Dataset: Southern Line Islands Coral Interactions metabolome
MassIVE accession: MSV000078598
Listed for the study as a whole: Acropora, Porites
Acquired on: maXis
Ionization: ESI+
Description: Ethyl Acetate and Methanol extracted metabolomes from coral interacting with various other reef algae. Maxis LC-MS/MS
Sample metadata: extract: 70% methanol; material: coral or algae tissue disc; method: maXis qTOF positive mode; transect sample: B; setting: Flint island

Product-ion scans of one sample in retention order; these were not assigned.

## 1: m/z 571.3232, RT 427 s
MZ        int
181.044   0.11
207.138   0.10
247.199   0.12
270.311   0.12
291.231   0.19
293.167   0.48
294.173   0.09
295.179   0.12
297.151   0.14
297.181   0.20
298.180   0.14
301.139   1.00
302.142   0.19
305.170   0.14

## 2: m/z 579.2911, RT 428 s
MZ        int
128.062   0.05
173.138   0.05
175.796   0.05
270.314   0.08
273.136   0.08
293.176   0.05
299.161   0.11
301.138   1.00
301.256   0.05
302.145   0.26
303.144   0.05
307.158   0.07
310.199   0.05
331.228   0.07

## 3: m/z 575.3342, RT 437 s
MZ        int
273.144   0.05
293.170   0.07
297.145   0.15
297.182   0.08
297.238   0.06
298.150   0.07
298.173   0.06
299.012   0.04
299.161   1.00
299.203   0.05
300.165   0.25
301.143   0.07
302.149   0.04
326.177   0.05

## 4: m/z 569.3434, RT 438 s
MZ        int
162.110   0.03
165.090   0.03
184.076   0.03
239.143   0.03
261.210   0.03
291.230   0.06
293.172   1.00
294.174   0.24
295.182   0.06
297.148   0.07
299.161   0.31
300.162   0.08
351.819   0.03
416.995   0.04

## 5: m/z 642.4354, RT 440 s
MZ        int
95.093    0.20
104.106   0.17
299.177   0.17
340.230   0.18
366.343   0.17
373.264   0.20
375.247   0.35
376.250   0.22
379.205   0.20
385.679   0.17
392.316   0.21
501.232   0.17
578.266   0.18
642.436   1.00

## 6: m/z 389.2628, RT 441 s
MZ        int
100.039   0.41
104.008   0.40
107.083   0.40
112.990   0.39
149.022   0.78
176.105   1.00
176.991   0.40
210.968   0.46
239.012   0.39
239.100   0.71
276.113   0.50
276.191   0.43
305.998   0.46
371.259   0.53

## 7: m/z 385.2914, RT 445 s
MZ        int
111.045   0.08
113.897   0.09
122.103   0.13
137.062   0.09
148.118   0.12
149.102   0.09
153.054   0.08
174.926   0.08
205.930   0.08
212.135   0.12
273.142   0.09
276.123   0.15
321.089   0.09
385.291   1.00

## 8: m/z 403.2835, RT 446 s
MZ        int
99.056    0.61
104.115   0.46
121.065   0.47
155.086   0.42
237.158   0.44
286.207   0.48
303.154   0.57
311.294   0.49
312.296   0.58
342.086   0.42
366.405   0.57
400.310   1.00
401.253   0.46
403.282   0.57

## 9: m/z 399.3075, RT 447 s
MZ        int
104.103   0.14
109.117   0.15
123.119   0.13
137.102   0.17
153.051   0.14
155.105   0.17
168.102   0.15
179.142   0.16
198.891   0.16
251.133   0.18
302.948   0.14
311.289   0.20
366.415   0.14
399.304   1.00

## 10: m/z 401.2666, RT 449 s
MZ        int
100.117   0.13
104.107   0.15
145.102   0.13
151.112   0.13
179.073   0.12
227.985   0.14
240.111   0.14
266.177   0.14
283.261   0.13
297.746   0.13
311.179   0.21
329.167   0.13
360.163   0.14
399.305   1.00

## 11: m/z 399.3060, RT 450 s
MZ        int
93.963    0.13
105.072   0.17
109.103   0.14
133.063   0.21
137.097   0.12
148.125   0.11
154.943   0.11
173.133   0.13
192.962   0.12
251.156   0.12
263.140   0.13
287.100   0.14
311.148   0.12
399.307   1.00

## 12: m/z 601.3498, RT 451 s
MZ        int
299.161   0.30
300.163   0.07
301.140   0.02
302.140   0.02
302.207   0.02
309.129   0.02
317.230   0.02
324.109   0.03
325.176   1.00
326.180   0.35
327.179   0.02
473.293   0.03
598.393   0.03
601.355   0.02

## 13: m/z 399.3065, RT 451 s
MZ        int
95.085    0.25
109.065   0.25
131.002   0.22
145.100   0.22
167.005   0.22
175.012   0.23
237.057   0.21
286.303   0.23
294.868   0.25
313.075   0.23
364.186   0.21
380.881   0.22
397.304   0.22
399.303   1.00

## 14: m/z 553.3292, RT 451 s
MZ        int
183.123   0.70
185.135   0.55
189.045   0.56
211.143   0.90
221.121   0.78
248.130   0.67
253.131   0.61
263.156   0.56
325.174   0.79
338.906   0.56
377.234   0.56
389.267   1.00
551.350   0.83
553.327   0.82

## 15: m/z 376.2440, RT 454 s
MZ        int
107.085   0.68
109.103   0.59
118.074   0.54
133.102   0.80
136.113   0.53
137.099   0.52
143.080   0.53
159.115   0.53
171.117   0.56
210.000   0.55
236.107   0.54
265.121   0.80
299.130   0.73
376.244   1.00

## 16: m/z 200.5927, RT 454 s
MZ        int
91.070    0.39
97.091    0.39
105.069   0.74
107.081   0.39
111.133   0.53
117.068   0.66
128.065   1.00
129.069   0.39
130.006   0.43
130.073   0.40
131.086   0.43
142.075   0.78
143.095   0.44
194.983   0.42

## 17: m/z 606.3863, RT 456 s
MZ        int
143.083   0.15
169.097   0.17
217.102   0.15
246.137   0.19
273.159   0.16
299.161   0.17
300.166   0.18
301.163   0.16
302.206   0.49
325.176   1.00
326.179   0.57
327.184   0.28
329.225   0.18
549.179   0.23

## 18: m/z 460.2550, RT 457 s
MZ        int
92.058    0.62
105.070   0.72
117.071   0.65
147.024   0.67
262.176   0.68
263.124   0.72
281.123   0.85
293.179   0.68
312.702   0.72
325.174   0.74
373.169   0.91
401.158   0.70
431.173   1.00
433.179   0.69

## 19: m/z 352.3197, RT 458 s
MZ        int
91.051    0.52
103.058   0.55
107.087   0.84
109.098   1.00
119.084   0.55
123.075   0.53
123.115   0.54
128.069   0.59
129.075   0.53
147.116   0.81
156.090   0.53
173.136   0.61
224.199   0.51
281.065   0.53

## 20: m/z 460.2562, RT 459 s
MZ        int
97.063    0.48
159.116   0.47
161.098   0.59
190.081   0.47
209.099   0.56
210.151   0.47
309.157   0.55
325.166   1.00
343.186   0.73
361.271   0.47
399.234   0.49
402.264   0.91
440.329   0.54
458.329   0.72

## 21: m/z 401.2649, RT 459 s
MZ        int
105.070   0.35
127.109   0.21
131.085   0.21
157.092   0.22
171.123   0.22
235.041   0.23
264.210   0.21
266.279   0.27
281.195   0.22
299.184   0.21
317.174   0.22
331.222   0.22
369.199   0.26
399.307   1.00

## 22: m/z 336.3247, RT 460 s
MZ        int
83.939    0.24
123.079   1.00
127.111   0.29
130.079   0.49
131.009   0.32
133.008   0.27
133.098   0.27
149.096   0.25
172.019   0.25
205.098   0.29
234.085   0.25
265.146   0.29
279.106   0.28
279.190   0.28

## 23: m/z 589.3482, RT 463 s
MZ        int
169.820   0.15
219.202   0.15
286.307   0.64
287.305   0.18
288.161   0.15
289.148   0.21
291.234   0.16
292.685   0.16
325.178   1.00
326.181   0.48
357.663   0.15
418.226   0.17
496.265   0.15
587.229   0.17

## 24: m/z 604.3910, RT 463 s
MZ        int
147.111   0.03
159.116   0.03
169.095   0.03
183.115   0.04
262.043   0.03
299.157   0.03
301.138   0.09
301.176   0.08
302.176   0.04
302.208   0.24
303.215   0.09
319.183   0.03
325.175   1.00
326.179   0.22

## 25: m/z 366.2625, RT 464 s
MZ        int
96.044    0.28
111.044   0.40
121.099   1.00
133.101   0.32
134.096   0.49
135.112   0.28
143.031   0.28
148.112   0.46
166.122   0.41
167.106   0.44
168.112   0.29
176.102   0.58
194.117   0.79
212.123   0.38

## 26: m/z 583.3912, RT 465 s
MZ        int
57.070    0.17
181.119   0.17
286.302   0.21
302.209   1.00
303.208   0.19
307.088   0.21
325.172   0.50
326.190   0.18
434.762   0.18
488.179   0.18
548.823   0.17
562.366   0.17
580.320   0.22
583.388   0.96

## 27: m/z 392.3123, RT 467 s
MZ        int
94.023    0.15
122.061   0.16
123.084   0.15
128.978   0.13
137.130   0.15
150.096   0.13
164.100   0.15
174.069   0.16
189.089   0.15
217.928   0.14
220.126   0.18
262.177   1.00
263.176   0.17
374.290   0.15

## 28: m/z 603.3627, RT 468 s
MZ        int
131.089   0.05
155.079   0.04
171.116   0.05
205.097   0.04
215.085   0.04
223.113   0.04
299.156   0.05
301.134   0.13
301.174   0.23
302.146   0.04
302.196   0.07
313.191   0.05
325.175   1.00
326.180   0.19

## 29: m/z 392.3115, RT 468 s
MZ        int
128.985   0.30
139.140   0.29
153.093   0.30
173.091   0.37
174.932   0.29
175.108   0.30
191.982   0.35
222.136   0.31
262.176   1.00
266.161   0.29
285.181   0.33
297.911   0.31
303.186   0.31
331.226   0.33

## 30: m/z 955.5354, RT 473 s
MZ        int
226.952   0.11
249.811   0.11
267.101   0.11
325.175   1.00
326.181   0.41
421.257   0.12
430.922   0.16
466.869   0.10
529.809   0.11
569.316   0.14
607.812   0.10
653.349   0.41
654.351   0.17
697.284   0.11

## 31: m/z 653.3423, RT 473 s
MZ        int
183.981   0.12
234.134   0.11
267.120   0.25
323.183   0.12
325.175   1.00
335.657   0.11
342.673   0.11
353.263   0.13
415.174   0.20
527.299   0.13
575.321   0.14
576.326   0.12
635.341   0.13
653.350   0.27

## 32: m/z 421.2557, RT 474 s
MZ        int
97.065    0.31
153.050   0.73
154.059   0.31
181.082   0.33
181.101   0.29
193.081   0.34
195.066   0.30
236.209   0.32
259.152   0.37
355.164   0.33
374.321   0.32
419.220   0.32
419.265   0.30
421.252   1.00

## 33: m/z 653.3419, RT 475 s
MZ        int
267.121   0.52
323.186   0.55
325.173   0.79
326.179   0.29
349.214   0.42
352.169   0.36
415.177   0.60
471.231   0.33
532.313   0.30
549.326   0.37
576.312   0.35
577.317   0.35
635.333   0.40
653.340   1.00

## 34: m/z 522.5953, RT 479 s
MZ        int
111.110   0.10
131.934   0.10
145.103   0.10
159.121   0.08
163.154   0.10
179.106   0.09
196.105   0.09
241.176   0.10
254.159   0.09
279.216   0.12
303.067   0.12
408.330   0.09
443.448   0.09
522.598   1.00

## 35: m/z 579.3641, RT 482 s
MZ        int
176.931   0.30
181.165   0.25
193.115   0.23
209.078   0.36
211.096   0.22
301.141   0.29
301.176   1.00
325.174   0.25
343.190   0.39
378.993   0.23
409.268   0.23
426.273   0.23
465.263   0.23
579.372   0.28

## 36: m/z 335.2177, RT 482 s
MZ        int
106.076   0.10
109.068   0.09
121.094   0.10
131.000   0.09
143.096   0.09
150.094   0.10
155.035   0.09
168.105   0.09
173.196   0.09
184.016   0.10
207.169   0.09
224.127   1.00
224.162   0.10
277.144   0.09

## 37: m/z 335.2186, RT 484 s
MZ        int
121.106   0.26
125.063   0.34
126.076   0.28
147.077   0.25
150.086   0.27
194.072   0.25
202.101   0.30
203.118   0.26
208.069   0.26
224.126   1.00
224.909   0.23
239.102   0.23
249.115   0.26
296.086   0.27

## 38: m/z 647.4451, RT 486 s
MZ        int
173.073   0.04
248.136   0.05
295.155   0.04
327.220   0.05
328.219   0.06
333.267   0.08
334.281   0.07
335.217   1.00
336.220   0.28
343.191   0.45
344.197   0.08
361.207   0.10
362.206   0.06
601.395   0.05

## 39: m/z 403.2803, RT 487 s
MZ        int
51.042    0.36
129.021   0.37
137.053   0.36
164.195   0.49
209.053   0.40
254.180   0.40
283.262   0.37
288.062   0.43
289.171   0.39
290.215   0.38
343.193   0.43
359.204   0.44
401.241   0.52
401.306   1.00

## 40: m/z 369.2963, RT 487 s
MZ        int
123.042   0.33
173.010   0.38
182.989   0.30
184.941   0.32
186.112   0.36
195.028   0.56
220.159   0.35
226.893   0.28
245.039   0.31
265.175   0.28
267.091   0.28
277.171   0.28
283.258   0.29
369.296   1.00

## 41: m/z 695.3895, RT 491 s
MZ        int
177.107   0.28
265.013   0.27
272.275   0.24
286.840   0.24
288.924   0.27
313.057   0.26
318.128   0.24
355.179   0.25
365.193   0.26
370.219   0.51
385.276   0.28
461.267   0.26
515.303   0.28
695.389   1.00

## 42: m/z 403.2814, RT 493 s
MZ        int
111.080   0.35
137.060   0.37
147.118   0.37
153.066   0.41
173.068   0.36
193.078   0.35
299.236   0.62
329.778   0.35
331.199   0.35
345.071   0.41
369.211   0.47
385.270   1.00
386.278   0.67
401.165   0.40

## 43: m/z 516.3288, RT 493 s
MZ        int
161.055   0.24
202.121   0.30
213.073   0.25
235.058   0.22
248.126   0.56
266.136   0.33
344.181   0.27
352.248   0.23
385.186   0.21
404.203   0.39
456.311   0.52
457.312   0.31
509.410   0.22
516.328   1.00

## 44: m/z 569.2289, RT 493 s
MZ        int
111.041   0.78
151.146   0.69
165.130   0.70
174.127   0.72
199.082   0.77
203.027   0.69
226.951   1.00
231.088   0.70
234.150   0.70
237.118   0.77
266.135   0.69
404.233   0.86
441.370   0.73
567.334   0.73

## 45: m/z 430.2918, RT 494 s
MZ        int
153.112   0.27
161.133   0.23
199.109   0.24
219.179   0.18
224.924   0.19
231.975   0.18
318.165   1.00
335.212   0.24
345.215   0.27
371.208   0.19
373.293   0.25
374.221   0.19
428.359   0.21
430.292   0.47

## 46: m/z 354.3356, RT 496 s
MZ        int
98.971    0.47
109.100   1.00
111.082   0.48
123.037   0.40
123.084   0.45
133.100   0.67
139.113   0.41
149.134   0.40
153.033   0.37
182.989   0.38
212.018   0.38
224.912   0.38
240.273   0.40
336.181   0.42

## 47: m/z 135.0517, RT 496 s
MZ        int
119.060   0.12
120.077   0.40
121.085   1.00
121.106   0.48
122.094   0.25

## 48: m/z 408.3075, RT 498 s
MZ        int
121.096   0.46
148.115   1.00
149.132   0.31
164.100   0.43
167.103   0.38
168.105   0.41
176.103   0.86
178.121   0.50
222.109   0.34
229.072   0.32
250.178   0.66
251.194   0.32
406.182   0.43
406.225   0.45

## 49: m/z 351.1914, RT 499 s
MZ        int
107.079   0.39
121.102   0.46
141.022   0.49
164.993   0.37
179.143   0.43
182.049   1.00
194.086   0.37
201.007   0.40
219.035   0.38
244.893   0.39
281.224   0.48
293.148   0.38
293.179   0.46
315.188   0.43

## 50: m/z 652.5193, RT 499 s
MZ        int
179.099   0.09
223.086   0.09
247.983   0.10
265.113   0.16
321.157   0.10
324.178   0.13
335.217   1.00
336.222   0.25
337.236   0.14
339.284   0.63
341.049   0.10
363.232   0.11
411.186   0.09
429.290   0.09

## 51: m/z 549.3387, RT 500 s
MZ        int
161.131   0.18
235.127   0.20
245.123   0.17
258.277   0.24
276.152   0.25
285.144   0.18
322.158   0.24
378.225   0.21
404.298   0.18
437.214   0.62
439.207   0.17
489.310   0.24
547.429   0.20
549.338   1.00

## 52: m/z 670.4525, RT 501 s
MZ        int
93.072    0.30
149.095   0.31
223.095   0.30
274.154   0.37
333.188   0.30
356.289   0.46
360.745   0.30
389.252   0.40
429.125   0.30
518.880   0.33
540.968   0.29
667.445   0.30
668.473   0.37
670.449   1.00

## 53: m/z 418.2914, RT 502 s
MZ        int
101.962   0.51
121.069   0.49
146.995   0.51
170.101   0.51
190.136   0.69
247.147   0.51
249.097   0.48
287.164   0.54
293.130   0.62
305.133   0.77
306.167   0.88
313.195   0.56
351.229   0.52
416.282   1.00

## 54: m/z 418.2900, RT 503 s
MZ        int
110.103   0.43
114.065   0.29
133.029   0.31
184.073   0.52
238.143   0.35
304.083   0.33
304.142   0.41
306.170   0.37
324.719   0.35
331.300   0.29
360.201   0.32
401.301   0.54
416.271   0.62
418.294   1.00

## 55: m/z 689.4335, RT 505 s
MZ        int
173.131   0.21
266.174   0.21
297.245   0.21
301.164   0.23
302.114   0.23
318.151   0.21
371.243   0.22
377.273   0.22
393.228   0.21
505.337   0.29
519.404   0.22
563.399   0.22
629.419   0.25
689.434   1.00

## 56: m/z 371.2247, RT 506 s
MZ        int
110.036   0.33
110.969   0.28
147.116   0.29
152.055   0.36
162.133   0.31
167.185   0.27
191.786   0.29
211.061   0.28
225.073   0.29
239.087   0.35
268.271   0.29
271.113   0.28
291.117   0.27
371.223   1.00

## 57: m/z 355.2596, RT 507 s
MZ        int
109.072   0.68
119.015   0.63
121.058   0.80
130.088   0.65
142.159   0.63
165.132   0.63
171.021   0.73
199.065   0.70
211.104   0.68
223.101   1.00
227.057   0.82
237.005   0.82
293.196   0.87
314.348   0.77

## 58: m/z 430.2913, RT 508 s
MZ        int
111.076   0.13
133.079   0.13
137.132   0.13
195.128   0.15
205.191   0.13
261.139   0.13
318.167   0.76
319.165   0.38
331.149   0.15
371.208   0.14
379.201   0.16
389.238   0.13
427.357   0.15
430.290   1.00

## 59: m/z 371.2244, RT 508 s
MZ        int
114.107   0.46
135.115   0.68
153.024   0.37
191.177   0.40
206.116   0.42
208.047   0.46
213.104   0.38
221.110   0.44
253.182   0.46
266.993   0.39
268.283   0.47
289.225   0.55
331.222   0.38
371.227   1.00

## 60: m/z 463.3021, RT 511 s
MZ        int
190.115   0.23
221.117   0.22
250.145   0.26
252.225   0.17
263.117   0.22
278.136   0.25
306.201   0.19
313.203   0.19
319.229   0.19
333.170   0.20
351.174   0.45
461.313   0.21
461.362   0.34
463.300   1.00

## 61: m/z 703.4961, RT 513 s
MZ        int
219.199   0.07
355.247   0.17
356.247   0.06
371.225   1.00
372.168   0.06
372.228   0.46
389.234   0.34
390.238   0.16
423.338   0.09
514.368   0.06
547.360   0.06
643.434   0.06
699.965   0.14
701.427   0.11

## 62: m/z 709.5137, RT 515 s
MZ        int
123.117   0.26
186.112   0.23
266.148   0.23
270.324   0.28
277.157   0.33
310.913   0.24
346.165   0.25
360.254   0.25
377.239   1.00
435.172   0.31
450.212   0.23
508.355   0.27
582.321   0.26
707.474   0.25

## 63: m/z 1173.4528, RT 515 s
MZ        int
330.197   0.08
419.119   0.08
482.672   0.08
586.266   0.08
586.989   0.08
587.227   1.00
587.327   0.10
588.229   0.56
589.231   0.25
590.229   0.08
593.202   0.08
637.419   0.08
695.465   0.08
972.676   0.08

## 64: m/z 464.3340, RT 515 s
MZ        int
149.095   1.00
161.166   0.46
190.121   0.55
191.107   0.77
192.125   0.42
207.132   0.42
232.131   0.75
250.143   0.83
306.207   0.86
337.657   0.45
352.211   0.61
385.233   0.41
461.355   0.65
464.335   0.52

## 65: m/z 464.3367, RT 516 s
MZ        int
135.049   0.24
139.003   0.25
149.097   0.24
155.072   0.24
191.105   1.00
224.909   0.25
232.131   0.29
247.168   0.44
250.143   0.93
264.200   0.28
275.169   0.28
300.694   0.25
361.259   0.28
462.365   0.27

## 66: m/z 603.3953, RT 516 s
MZ        int
150.137   0.46
282.143   0.52
292.152   0.45
305.236   0.47
321.211   0.52
339.312   0.50
341.306   0.54
405.787   0.51
521.394   0.80
543.375   0.93
544.374   0.46
600.372   0.48
601.420   0.62
603.403   1.00

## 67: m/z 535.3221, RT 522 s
MZ        int
167.079   0.18
195.064   0.20
213.075   0.30
235.120   0.19
256.152   0.25
351.143   0.20
379.252   0.20
421.179   0.22
423.204   0.24
426.208   0.23
477.322   0.36
533.369   0.27
533.428   0.31
535.321   1.00

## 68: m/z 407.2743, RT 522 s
MZ        int
123.082   0.82
123.117   0.77
125.128   0.96
137.097   1.00
161.141   0.75
167.033   0.74
169.043   0.91
183.024   0.77
183.072   0.81
235.132   0.75
261.149   0.95
291.230   0.74
295.148   1.00
405.323   0.89

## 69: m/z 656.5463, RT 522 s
MZ        int
181.090   0.14
245.227   0.14
277.179   0.23
278.208   0.25
288.907   0.15
312.709   0.15
347.301   0.22
357.257   0.17
375.324   0.16
476.856   0.15
613.302   0.16
654.429   0.18
654.539   0.22
656.540   1.00

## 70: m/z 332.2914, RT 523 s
MZ        int
122.932   0.72
123.079   0.85
127.039   0.76
133.098   0.72
135.087   0.89
139.072   0.70
163.085   0.67
178.166   0.85
221.019   0.65
237.106   1.00
243.167   0.85
261.168   0.63
324.103   0.69
326.979   0.74

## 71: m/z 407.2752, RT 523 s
MZ        int
101.059   0.64
124.040   0.85
178.052   0.62
183.027   0.95
189.097   0.62
203.113   0.68
217.101   0.61
242.286   0.91
295.152   0.89
341.208   0.70
346.263   0.62
349.199   1.00
361.230   0.64
405.298   0.62

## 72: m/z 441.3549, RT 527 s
MZ        int
90.979    0.62
109.098   1.00
154.988   0.56
158.960   0.60
183.196   0.64
185.130   0.67
197.081   0.58
221.146   0.56
238.967   0.62
256.260   0.55
264.203   0.71
285.107   0.55
308.195   0.55
380.341   0.55

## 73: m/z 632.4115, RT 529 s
MZ        int
189.086   0.23
225.097   0.34
226.951   0.27
233.079   0.41
233.120   0.28
251.090   0.60
307.149   0.36
325.168   1.00
519.284   0.30
575.359   0.55
600.340   0.23
630.399   0.44
630.530   0.23
632.410   1.00

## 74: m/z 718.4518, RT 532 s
MZ        int
151.146   0.17
163.143   0.17
186.123   0.22
236.184   0.19
297.091   0.17
308.891   0.25
309.150   0.19
330.161   0.20
376.199   0.20
387.322   0.17
437.173   0.18
546.333   0.18
716.451   0.28
718.444   1.00

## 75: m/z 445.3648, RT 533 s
MZ        int
97.061    0.05
121.036   0.06
135.047   0.07
138.059   0.06
141.055   0.06
142.049   0.06
191.180   0.06
233.111   0.05
291.133   0.06
389.227   0.09
443.299   0.13
443.348   0.10
443.393   0.06
445.363   1.00

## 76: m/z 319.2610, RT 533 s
MZ        int
96.087    0.40
105.066   1.00
109.105   0.44
121.098   0.98
131.079   0.38
135.077   0.42
137.130   0.41
147.113   0.38
151.151   0.47
185.135   0.38
203.183   0.42
226.054   0.42
258.181   0.36
287.248   0.50

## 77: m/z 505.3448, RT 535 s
MZ        int
109.098   0.40
138.059   0.24
150.120   0.26
158.960   0.24
185.021   0.26
227.174   0.25
281.102   0.26
391.202   0.41
443.354   0.35
502.405   0.27
503.272   0.40
503.341   0.55
503.405   0.40
505.344   1.00

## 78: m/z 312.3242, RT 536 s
MZ        int
92.053    0.35
95.085    0.46
99.048    0.31
119.069   0.34
133.099   0.36
147.118   0.31
169.100   0.41
185.122   0.28
207.203   0.37
215.116   0.40
229.047   0.29
232.142   0.31
242.239   0.29
312.323   1.00

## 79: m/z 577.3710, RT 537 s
MZ        int
165.088   0.35
219.182   0.35
297.327   0.31
309.160   0.33
347.248   0.31
367.360   0.33
419.301   0.35
433.331   0.33
445.355   0.33
465.295   0.34
467.259   0.62
575.396   0.42
575.440   0.36
577.371   1.00

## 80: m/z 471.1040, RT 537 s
MZ        int
116.053   0.45
139.137   0.07
153.056   0.06
172.114   1.00
172.142   0.09
173.117   0.15
173.135   0.08
174.110   0.12
192.064   0.08
281.846   0.08
284.297   0.08
286.038   0.08
304.273   0.07
333.271   0.07

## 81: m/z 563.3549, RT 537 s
MZ        int
179.069   0.31
197.078   1.00
239.096   0.26
288.917   0.29
391.206   0.49
448.265   0.25
503.336   0.39
503.398   0.20
504.356   0.26
560.393   0.38
561.244   0.20
561.397   0.42
561.440   0.21
563.353   0.96

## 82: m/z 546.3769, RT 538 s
MZ        int
161.057   0.11
183.066   0.25
207.065   0.19
225.076   0.36
377.190   0.11
389.345   0.10
434.246   0.22
437.215   0.17
447.357   0.11
489.312   0.24
490.303   0.11
543.440   0.13
544.370   0.24
546.371   1.00

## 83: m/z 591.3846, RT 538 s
MZ        int
127.077   0.14
162.095   0.11
226.948   0.11
262.257   0.21
287.093   0.14
289.167   0.12
322.845   0.12
387.113   0.12
454.360   0.14
531.388   0.12
554.373   0.13
558.434   0.15
589.433   0.25
591.384   1.00

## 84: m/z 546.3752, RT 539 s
MZ        int
137.053   0.16
165.056   0.29
183.063   0.42
207.064   0.15
225.074   0.48
293.169   0.18
388.257   0.15
434.248   0.34
437.210   0.28
489.312   0.50
543.432   0.16
544.361   0.26
544.431   0.15
546.372   1.00

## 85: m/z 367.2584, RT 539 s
MZ        int
109.102   0.42
110.060   1.00
118.941   0.53
124.988   0.36
135.075   0.46
141.090   0.41
153.060   0.55
174.140   0.40
191.067   0.42
240.134   0.37
278.105   0.42
291.055   0.42
305.064   0.38
343.109   0.36

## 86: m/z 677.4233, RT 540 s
MZ        int
147.009   0.15
169.193   0.19
209.081   0.17
367.259   0.17
418.331   0.16
463.310   0.18
517.319   0.18
534.495   0.16
617.393   0.19
657.478   0.16
674.465   0.26
675.440   0.23
675.507   0.18
677.421   1.00

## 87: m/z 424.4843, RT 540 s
MZ        int
75.974    0.08
109.098   0.08
112.119   0.08
119.084   0.09
121.097   0.09
140.143   0.08
155.106   0.08
156.916   0.08
205.162   0.08
217.185   0.08
220.936   0.08
355.268   0.08
360.222   0.10
424.483   1.00

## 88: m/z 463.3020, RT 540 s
MZ        int
141.054   0.13
164.079   0.05
239.051   0.08
338.158   0.05
351.174   0.28
352.181   0.07
353.191   0.06
357.305   0.05
407.243   0.07
461.277   0.06
461.321   0.06
461.356   0.06
461.410   0.06
463.300   1.00

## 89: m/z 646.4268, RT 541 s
MZ        int
119.082   0.20
262.250   0.23
280.153   0.22
296.147   0.19
320.143   0.22
479.222   0.15
486.462   0.38
504.478   0.17
568.414   0.20
584.390   0.23
586.401   0.17
589.367   0.26
644.407   1.00
646.429   0.90

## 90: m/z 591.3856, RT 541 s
MZ        int
133.086   0.13
155.096   0.13
207.126   0.15
251.091   0.15
289.225   0.14
478.276   0.14
479.260   0.17
479.357   0.14
480.263   0.13
497.773   0.12
532.374   0.14
589.434   0.20
589.470   0.13
591.385   1.00

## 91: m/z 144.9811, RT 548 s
MZ        int
103.954   0.42
121.965   0.39
123.962   0.19
131.960   0.36
133.960   1.00
